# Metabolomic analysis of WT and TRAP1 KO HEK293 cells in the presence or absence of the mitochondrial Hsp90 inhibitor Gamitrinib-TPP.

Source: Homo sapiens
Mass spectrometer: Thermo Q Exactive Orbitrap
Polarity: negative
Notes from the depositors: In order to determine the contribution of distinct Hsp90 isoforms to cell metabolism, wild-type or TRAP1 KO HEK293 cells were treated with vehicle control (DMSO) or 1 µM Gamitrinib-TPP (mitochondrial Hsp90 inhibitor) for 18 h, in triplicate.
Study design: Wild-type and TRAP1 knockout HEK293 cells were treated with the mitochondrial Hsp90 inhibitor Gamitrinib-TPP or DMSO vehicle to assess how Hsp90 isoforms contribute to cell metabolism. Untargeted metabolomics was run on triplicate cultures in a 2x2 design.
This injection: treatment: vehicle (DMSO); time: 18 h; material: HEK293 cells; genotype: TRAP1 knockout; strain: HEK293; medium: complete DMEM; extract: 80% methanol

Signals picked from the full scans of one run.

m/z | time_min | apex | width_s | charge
131.093 | 7.73 | 5.1e4 | 8 | -
280.957 | 7.73 | 2.5e4 | 16 | -
263.054 | 7.73 | 2.4e4 | 6 | -
172.062 | 7.75 | 8.7e4 | 14 | -
94.990 | 7.77 | 1.2e5 | 19 | -
231.045 | 7.77 | 6.0e4 | 15 | -
142.026 | 7.79 | 4.1e4 | 31 | -
141.024 | 7.79 | 3.7e4 | 67 | -
306.026 | 7.79 | 2.6e4 | 31 | -
408.128 | 7.81 | 6.4e4 | 13 | 1
270.942 | 7.81 | 2.4e4 | 35 | -
174.955 | 7.84 | 9.1e4 | 73 | -
142.996 | 7.84 | 5.0e4 | 21 | -
178.018 | 7.84 | 3.8e4 | 17 | -
236.992 | 7.84 | 3.5e4 | 151 | -
490.131 | 7.84 | 2.8e4 | 12 | -
256.996 | 7.84 | 2.3e4 | 12 | -
194.906 | 7.86 | 7.8e4 | 47 | -
174.992 | 7.86 | 6.2e4 | 142 | -
206.082 | 7.86 | 3.7e4 | 12 | -
202.109 | 7.88 | 3.6e4 | 22 | -
314.982 | 7.88 | 2.7e4 | 52 | -
338.999 | 7.88 | 2.6e4 | 13 | -
100.986 | 7.88 | 2.4e4 | 41 | -
223.082 | 7.90 | 3.1e4 | 18 | -
256.059 | 7.90 | 2.9e4 | 27 | -
276.932 | 7.90 | 2.4e4 | 40 | -
447.035 | 7.90 | 2.3e4 | 11 | -
307.068 | 7.93 | 6.2e4 | 13 | -
299.070 | 7.95 | 4.0e4 | 13 | -
449.092 | 7.95 | 3.4e4 | 16 | -
150.023 | 7.95 | 3.2e4 | 13 | -
149.041 | 7.95 | 2.6e4 | 14 | -
285.086 | 7.97 | 2.7e5 | 17 | 1
367.089 | 7.97 | 9.2e4 | 17 | 1
301.060 | 7.97 | 3.4e4 | 13 | -
389.071 | 7.97 | 3.2e4 | 14 | -
383.063 | 7.97 | 3.1e4 | 8 | -
261.041 | 7.99 | 3.3e4 | 17 | -
89.002 | 8.01 | 8.4e4 | 8 | -
219.078 | 8.01 | 5.3e4 | 15 | -
148.038 | 8.01 | 4.9e4 | 11 | -
352.043 | 8.01 | 3.8e4 | 14 | -
192.034 | 8.01 | 3.2e4 | 13 | -
248.150 | 8.01 | 2.5e4 | 6 | -
312.050 | 8.03 | 1.2e5 | 17 | -
124.004 | 8.03 | 1.0e5 | 14 | -
207.999 | 8.03 | 5.2e4 | 17 | -
156.912 | 8.03 | 3.8e4 | 6 | -
456.146 | 8.03 | 3.4e4 | 12 | -
242.065 | 8.03 | 3.4e4 | 14 | -
125.000 | 8.03 | 3.0e4 | 27 | -
163.026 | 8.03 | 2.5e4 | 65 | -
418.014 | 8.03 | 2.5e4 | 9 | -
336.011 | 8.03 | 2.4e4 | 14 | -
306.058 | 8.03 | 2.3e4 | 9 | -
319.077 | 8.05 | 2.1e5 | 11 | -
187.049 | 8.05 | 1.1e5 | 6 | -
172.098 | 8.05 | 1.1e5 | 18 | -
244.032 | 8.05 | 6.8e4 | 17 | -
394.053 | 8.05 | 6.3e4 | 18 | -
315.096 | 8.05 | 5.2e4 | 11 | -
374.116 | 8.05 | 3.9e4 | 10 | -
216.031 | 8.05 | 3.6e4 | 17 | -
306.033 | 8.05 | 2.7e4 | 10 | -
219.175 | 8.05 | 2.5e4 | 14 | -
206.002 | 8.07 | 1.5e5 | 19 | -
188.036 | 8.07 | 1.2e5 | 17 | -
374.143 | 8.07 | 8.7e4 | 18 | -
322.009 | 8.07 | 7.2e4 | 17 | -
149.043 | 8.07 | 5.5e4 | 13 | -
187.033 | 8.07 | 4.2e4 | 6 | -
144.981 | 8.07 | 3.0e4 | 78 | -
192.002 | 8.07 | 2.9e4 | 10 | -
215.129 | 8.07 | 2.6e4 | 68 | -
233.021 | 8.10 | 2.1e5 | 18 | -
211.009 | 8.10 | 5.5e4 | 15 | -
270.040 | 8.10 | 4.2e4 | 14 | -
215.033 | 8.10 | 4.0e4 | 17 | -
325.065 | 8.10 | 3.5e4 | 17 | -
476.056 | 8.10 | 3.2e4 | 17 | -
183.041 | 8.10 | 2.9e4 | 11 | -
272.973 | 8.10 | 2.8e4 | 9 | -
470.039 | 8.10 | 2.5e4 | 13 | -
270.976 | 8.12 | 3.1e5 | 15 | -
269.979 | 8.12 | 1.2e5 | 13 | -
89.014 | 8.12 | 9.8e4 | 10 | -
232.026 | 8.12 | 5.3e4 | 17 | -
365.044 | 8.12 | 4.6e4 | 15 | -
246.021 | 8.12 | 3.3e4 | 14 | -
269.005 | 8.12 | 2.4e4 | 13 | -
149.036 | 8.12 | 2.4e4 | 11 | -
260.057 | 8.14 | 1.9e5 | 13 | -
89.046 | 8.14 | 1.6e5 | 10 | -
283.041 | 8.14 | 1.3e5 | 15 | -
289.985 | 8.14 | 9.4e4 | 14 | -
125.001 | 8.14 | 9.3e4 | 9 | -
192.998 | 8.14 | 9.2e4 | 15 | -
313.052 | 8.14 | 9.0e4 | 10 | -
133.031 | 8.14 | 8.9e4 | 21 | -
148.980 | 8.14 | 4.5e4 | 19 | -
271.975 | 8.14 | 3.8e4 | 14 | -
343.050 | 8.14 | 3.0e4 | 9 | -
395.055 | 8.14 | 3.0e4 | 8 | -
209.934 | 8.14 | 2.9e4 | 10 | -
133.052 | 8.14 | 2.6e4 | 47 | -
404.154 | 8.14 | 2.6e4 | 6 | -
179.056 | 8.16 | 2.4e5 | 14 | -
208.935 | 8.16 | 2.1e5 | 46 | -
253.031 | 8.16 | 1.9e5 | 23 | -
287.990 | 8.16 | 1.8e5 | 17 | -
146.983 | 8.16 | 1.5e5 | 18 | -
210.932 | 8.16 | 1.0e5 | 39 | -
277.024 | 8.16 | 7.7e4 | 15 | -
290.983 | 8.16 | 5.0e4 | 14 | -
261.047 | 8.16 | 3.7e4 | 14 | -
389.038 | 8.16 | 3.2e4 | 9 | -
132.035 | 8.16 | 3.0e4 | 18 | -
115.021 | 8.18 | 2.5e5 | 19 | -
129.017 | 8.18 | 2.1e5 | 21 | -
105.019 | 8.18 | 1.9e5 | 89 | -
221.012 | 8.18 | 1.9e5 | 12 | -
185.012 | 8.18 | 9.0e4 | 15 | -
217.012 | 8.18 | 8.4e4 | 14 | -
114.024 | 8.18 | 6.5e4 | 17 | -
262.990 | 8.18 | 6.0e4 | 17 | -
241.031 | 8.18 | 5.3e4 | 17 | -
335.034 | 8.20 | 7.1e4 | 23 | -
71.014 | 8.20 | 6.7e4 | 21 | -
359.027 | 8.20 | 4.5e4 | 15 | -
293.023 | 8.20 | 4.0e4 | 25 | -
417.037 | 8.20 | 3.1e4 | 18 | -
89.003 | 8.22 | 2.6e5 | 10 | -
174.002 | 8.22 | 2.5e5 | 14 | -
247.014 | 8.22 | 1.8e5 | 21 | -
157.012 | 8.22 | 1.2e5 | 21 | -
89.030 | 8.22 | 1.0e5 | 18 | -
231.036 | 8.22 | 8.8e4 | 18 | -
211.020 | 8.22 | 8.0e4 | 23 | -
411.019 | 8.22 | 3.4e4 | 12 | -
352.946 | 8.22 | 3.0e4 | 24 | -
258.921 | 8.22 | 2.8e4 | 66 | -
103.040 | 8.25 | 3.1e5 | 73 | -
89.028 | 8.25 | 2.2e5 | 17 | -
89.047 | 8.25 | 1.9e5 | 5 | -
89.034 | 8.25 | 7.4e4 | 13 | -
275.013 | 8.25 | 3.5e4 | 13 | -
426.961 | 8.25 | 2.8e4 | 24 | -
357.016 | 8.25 | 2.7e4 | 12 | -
162.023 | 8.25 | 2.7e4 | 9 | -
173.007 | 8.25 | 2.5e4 | 18 | -
124.004 | 8.27 | 8.8e4 | 17 | -
329.017 | 8.27 | 5.6e4 | 26 | -
276.992 | 8.27 | 3.4e4 | 10 | -
421.002 | 8.27 | 2.7e4 | 20 | -
141.030 | 8.29 | 1.5e5 | 38 | -
141.011 | 8.29 | 8.3e4 | 14 | -
232.925 | 8.29 | 8.1e4 | 30 | -
313.039 | 8.29 | 4.0e4 | 13 | -
447.035 | 8.29 | 2.6e4 | 21 | -
545.015 | 8.29 | 2.6e4 | 21 | -
218.963 | 8.29 | 2.5e4 | 17 | -
228.049 | 8.29 | 2.5e4 | 8 | -
146.046 | 8.31 | 2.3e5 | 14 | -
320.997 | 8.31 | 4.0e4 | 31 | -
141.024 | 8.31 | 3.5e4 | 16 | -
119.031 | 8.31 | 3.1e4 | 94 | -
403.000 | 8.33 | 4.2e4 | 16 | -
336.899 | 8.33 | 4.0e4 | 30 | -
360.990 | 8.33 | 3.6e4 | 26 | -
236.992 | 8.33 | 3.2e4 | 25 | -
145.971 | 8.33 | 3.1e4 | 12 | -
384.951 | 8.33 | 2.5e4 | 21 | -
328.984 | 8.36 | 1.1e5 | 30 | -
101.981 | 8.36 | 8.2e4 | 20 | -
146.082 | 8.36 | 7.1e4 | 17 | -
344.958 | 8.36 | 5.7e4 | 25 | -
469.029 | 8.36 | 5.6e4 | 24 | -
427.018 | 8.36 | 4.0e4 | 25 | -
442.993 | 8.36 | 2.7e4 | 13 | -
486.974 | 8.36 | 2.6e4 | 9 | -
228.086 | 8.36 | 2.4e4 | 12 | -
270.943 | 8.36 | 2.4e4 | 26 | -
463.012 | 8.38 | 6.9e4 | 21 | -
365.032 | 8.38 | 4.7e4 | 17 | -
368.977 | 8.38 | 4.4e4 | 31 | -
302.948 | 8.38 | 3.7e4 | 25 | -
233.979 | 8.38 | 2.9e4 | 26 | -
338.999 | 8.38 | 2.8e4 | 14 | -
305.023 | 8.40 | 2.7e5 | 72 | 1
387.026 | 8.40 | 1.4e5 | 31 | 1
173.957 | 8.40 | 1.3e5 | 73 | -
381.009 | 8.40 | 1.1e5 | 21 | -
283.029 | 8.40 | 8.7e4 | 20 | -
410.988 | 8.40 | 6.6e4 | 25 | -
278.986 | 8.40 | 3.6e4 | 29 | -
238.994 | 8.40 | 3.6e4 | 24 | -
225.995 | 8.40 | 2.9e4 | 20 | -
280.978 | 8.40 | 2.9e4 | 17 | -
492.991 | 8.40 | 2.5e4 | 17 | -
291.008 | 8.40 | 2.4e4 | 13 | -
220.991 | 8.40 | 2.3e4 | 21 | -
232.979 | 8.42 | 2.5e5 | 75 | -
299.006 | 8.42 | 1.5e5 | 21 | 1
345.016 | 8.42 | 1.0e5 | 32 | -
119.947 | 8.42 | 9.1e4 | 24 | -
262.955 | 8.42 | 8.5e4 | 27 | -
192.959 | 8.42 | 3.1e4 | 29 | -
246.981 | 8.44 | 2.1e5 | 29 | -
235.954 | 8.44 | 1.7e5 | 26 | -
263.013 | 8.44 | 1.5e5 | 76 | -
236.004 | 8.44 | 6.9e4 | 13 | -
235.040 | 8.44 | 3.4e4 | 12 | -
141.061 | 8.44 | 2.7e4 | 35 | -
119.031 | 8.44 | 2.4e4 | 11 | -
141.011 | 8.47 | 8.4e4 | 36 | -
209.004 | 8.47 | 4.6e4 | 22 | -
116.066 | 8.47 | 4.2e4 | 8 | -
336.964 | 8.47 | 4.2e4 | 25 | -
270.935 | 8.47 | 2.4e4 | 17 | -
187.042 | 8.49 | 2.6e5 | 5 | -
201.049 | 8.49 | 1.8e5 | 9 | -
174.030 | 8.49 | 6.6e4 | 10 | -
290.037 | 8.49 | 3.0e4 | 8 | -
340.086 | 8.49 | 2.6e4 | 8 | -
178.973 | 8.49 | 2.6e4 | 17 | -
238.067 | 8.49 | 2.4e4 | 8 | -
280.078 | 8.51 | 1.0e5 | 13 | -
152.002 | 8.51 | 6.9e4 | 18 | -
255.133 | 8.51 | 5.2e4 | 8 | -
253.117 | 8.51 | 3.6e4 | 6 | -
320.070 | 8.51 | 2.7e4 | 8 | -
119.040 | 8.51 | 2.6e4 | 19 | -
444.084 | 8.51 | 2.4e4 | 5 | -
214.022 | 8.53 | 9.7e4 | 13 | -
116.067 | 8.53 | 9.6e4 | 11 | -
199.034 | 8.53 | 5.0e4 | 8 | -
274.061 | 8.53 | 4.5e4 | 11 | -
362.081 | 8.53 | 3.9e4 | 9 | -
184.073 | 8.53 | 3.2e4 | 16 | -
196.059 | 8.55 | 2.4e5 | 18 | -
115.059 | 8.55 | 1.9e5 | 5 | -
212.060 | 8.55 | 7.5e4 | 13 | -
156.067 | 8.55 | 5.9e4 | 10 | -
356.064 | 8.55 | 4.4e4 | 10 | -
214.049 | 8.55 | 4.0e4 | 10 | -
172.015 | 8.55 | 3.6e4 | 9 | -
267.096 | 8.57 | 1.2e5 | 10 | -
278.062 | 8.57 | 7.1e4 | 10 | -
187.038 | 8.57 | 5.3e4 | 16 | -
156.912 | 8.57 | 3.0e4 | 12 | -
152.023 | 8.57 | 2.6e4 | 9 | -
256.068 | 8.57 | 2.4e4 | 12 | -
185.118 | 8.57 | 2.4e4 | 6 | -
354.048 | 8.57 | 2.3e4 | 10 | -
232.020 | 8.59 | 1.9e5 | 25 | -
265.081 | 8.59 | 9.9e4 | 9 | -
135.045 | 8.59 | 9.4e4 | 12 | -
329.997 | 8.59 | 4.2e4 | 6 | -
211.082 | 8.61 | 6.9e4 | 19 | -
189.035 | 8.61 | 2.9e4 | 14 | -
114.053 | 8.61 | 2.9e4 | 12 | -
349.099 | 8.61 | 2.7e4 | 7 | -
312.823 | 8.61 | 2.6e4 | 28 | -
197.062 | 8.61 | 2.6e4 | 13 | -
347.084 | 8.61 | 2.5e4 | 7 | -
217.083 | 8.64 | 1.7e5 | 16 | -
141.030 | 8.64 | 1.6e5 | 29 | -
141.022 | 8.64 | 7.5e4 | 68 | -
117.069 | 8.64 | 6.5e4 | 12 | -
280.069 | 8.64 | 6.0e4 | 5 | -
114.060 | 8.64 | 4.7e4 | 10 | -
191.031 | 8.64 | 4.2e4 | 11 | -
364.038 | 8.64 | 4.2e4 | 12 | -
114.060 | 8.64 | 3.3e4 | 9 | -
419.022 | 8.64 | 2.7e4 | 15 | -
212.033 | 8.64 | 2.6e4 | 7 | -
226.012 | 8.66 | 1.3e5 | 23 | -
128.043 | 8.66 | 1.3e5 | 14 | -
218.103 | 8.66 | 3.3e4 | 10 | -
147.066 | 8.66 | 3.1e4 | 14 | -
128.005 | 8.66 | 3.1e4 | 23 | -
136.007 | 8.66 | 3.0e4 | 14 | -
159.030 | 8.66 | 3.0e4 | 9 | -
122.033 | 8.66 | 2.8e4 | 37 | -
272.045 | 8.66 | 2.7e4 | 17 | -
228.987 | 8.66 | 2.6e4 | 7 | -
301.042 | 8.68 | 1.6e5 | 18 | -
227.961 | 8.68 | 6.4e4 | 15 | -
459.040 | 8.68 | 5.2e4 | 15 | -
534.069 | 8.68 | 3.5e4 | 15 | -
295.034 | 8.70 | 2.9e5 | 12 | 1
280.104 | 8.70 | 2.1e5 | 15 | -
337.019 | 8.70 | 8.4e4 | 14 | -
663.117 | 8.70 | 6.1e4 | 14 | -
437.049 | 8.70 | 5.7e4 | 16 | -
424.068 | 8.70 | 5.5e4 | 9 | -
308.015 | 8.70 | 5.2e4 | 25 | -
130.059 | 8.70 | 4.0e4 | 135 | -
883.174 | 8.70 | 3.7e4 | 7 | -
575.094 | 8.70 | 3.4e4 | 7 | -
166.009 | 8.70 | 3.1e4 | 11 | -
317.015 | 8.70 | 3.0e4 | 6 | -
129.032 | 8.72 | 3.3e5 | 15 | -
581.112 | 8.72 | 2.9e5 | 10 | 1
512.087 | 8.72 | 2.2e5 | 12 | 1
446.058 | 8.72 | 1.4e5 | 11 | 1
732.144 | 8.72 | 9.8e4 | 9 | -
597.086 | 8.72 | 8.5e4 | 9 | -
164.012 | 8.72 | 8.0e4 | 14 | -
355.046 | 8.72 | 6.9e4 | 16 | -
506.070 | 8.72 | 6.1e4 | 10 | -
377.037 | 8.72 | 5.9e4 | 16 | -
399.019 | 8.72 | 5.8e4 | 15 | -
528.061 | 8.72 | 5.3e4 | 14 | -
452.066 | 8.72 | 4.9e4 | 12 | -
488.043 | 8.72 | 4.5e4 | 11 | -
339.123 | 8.72 | 3.7e4 | 12 | -
323.024 | 8.72 | 3.7e4 | 19 | -
327.001 | 8.72 | 3.4e4 | 5 | -
174.041 | 8.72 | 2.8e4 | 67 | -
226.003 | 8.72 | 2.7e4 | 15 | -
814.150 | 8.72 | 2.5e4 | 5 | -
105.019 | 8.74 | 1.6e5 | 46 | -
286.024 | 8.74 | 1.3e5 | 19 | -
327.997 | 8.74 | 8.1e4 | 11 | -
383.045 | 8.74 | 7.8e4 | 19 | -
594.093 | 8.74 | 5.8e4 | 15 | -
748.119 | 8.74 | 4.7e4 | 6 | -
268.030 | 8.74 | 3.2e4 | 9 | -
168.078 | 8.74 | 3.2e4 | 20 | -
339.068 | 8.74 | 3.0e4 | 15 | -
127.998 | 8.76 | 2.1e5 | 12 | -
211.042 | 8.76 | 1.6e5 | 25 | -
208.029 | 8.76 | 7.9e4 | 14 | -
176.056 | 8.76 | 4.2e4 | 28 | -
519.052 | 8.76 | 3.7e4 | 13 | -
212.999 | 8.76 | 3.3e4 | 75 | -
136.051 | 8.76 | 2.7e4 | 50 | -
603.094 | 8.76 | 2.6e4 | 9 | -
588.076 | 8.76 | 2.5e4 | 7 | -
297.032 | 8.76 | 2.4e4 | 7 | -
610.069 | 8.76 | 2.4e4 | 11 | -
82.030 | 8.78 | 5.5e4 | 29 | -
270.047 | 8.78 | 5.4e4 | 21 | -
293.045 | 8.78 | 5.0e4 | 24 | -
421.071 | 8.78 | 3.5e4 | 10 | -
278.026 | 8.78 | 3.1e4 | 18 | -
481.022 | 8.78 | 2.8e4 | 10 | -
139.023 | 8.78 | 2.4e4 | 19 | -
443.066 | 8.80 | 1.5e5 | 19 | 1
128.019 | 8.80 | 9.0e4 | 12 | -
525.069 | 8.80 | 5.5e4 | 20 | -
247.994 | 8.80 | 5.5e4 | 21 | -
187.010 | 8.80 | 3.8e4 | 82 | -
140.995 | 8.80 | 2.9e4 | 71 | -
224.023 | 8.82 | 1.5e5 | 23 | -
196.023 | 8.82 | 1.1e5 | 24 | -
128.072 | 8.82 | 1.1e5 | 9 | -
128.045 | 8.82 | 1.0e5 | 14 | -
202.987 | 8.82 | 7.5e4 | 93 | -
329.997 | 8.82 | 4.5e4 | 18 | -
188.093 | 8.82 | 2.9e4 | 16 | -
122.033 | 8.82 | 2.7e4 | 29 | -
352.050 | 8.82 | 2.7e4 | 14 | -
156.912 | 8.82 | 2.7e4 | 17 | -
99.028 | 8.82 | 2.5e4 | 46 | -
185.994 | 8.84 | 3.2e5 | 25 | 1
142.026 | 8.84 | 5.4e4 | 50 | -
396.027 | 8.84 | 4.3e4 | 19 | -
465.048 | 8.84 | 4.2e4 | 19 | -
131.010 | 8.84 | 3.3e4 | 11 | -
390.019 | 8.84 | 3.0e4 | 23 | -
325.184 | 8.84 | 2.6e4 | 28 | -
228.018 | 8.84 | 2.6e4 | 85 | -
412.000 | 8.84 | 2.4e4 | 10 | -
374.045 | 8.87 | 1.6e5 | 17 | 1
314.024 | 8.87 | 1.2e5 | 27 | -
368.027 | 8.87 | 6.8e4 | 24 | -
450.031 | 8.87 | 3.4e4 | 14 | -
267.997 | 8.87 | 2.9e4 | 24 | -
137.991 | 8.87 | 2.9e4 | 58 | -
126.905 | 8.89 | 2.3e5 | 29 | -
303.000 | 8.89 | 8.1e4 | 8 | -
456.048 | 8.89 | 6.3e4 | 14 | -
212.018 | 8.89 | 6.3e4 | 25 | -
272.013 | 8.89 | 6.1e4 | 14 | -
237.092 | 8.89 | 5.3e4 | 19 | -
303.997 | 8.89 | 5.1e4 | 12 | -
253.050 | 8.89 | 3.4e4 | 16 | -
379.978 | 8.89 | 3.2e4 | 8 | -
337.985 | 8.89 | 2.6e4 | 8 | -
392.100 | 8.91 | 2.7e4 | 12 | -
297.070 | 8.93 | 1.3e5 | 10 | -
302.948 | 8.93 | 3.1e4 | 13 | -
336.899 | 8.95 | 2.7e4 | 16 | -
291.008 | 8.98 | 2.7e4 | 10 | -
141.011 | 9.00 | 7.5e4 | 19 | -
427.019 | 9.00 | 3.0e4 | 17 | -
156.042 | 9.00 | 2.4e4 | 85 | -
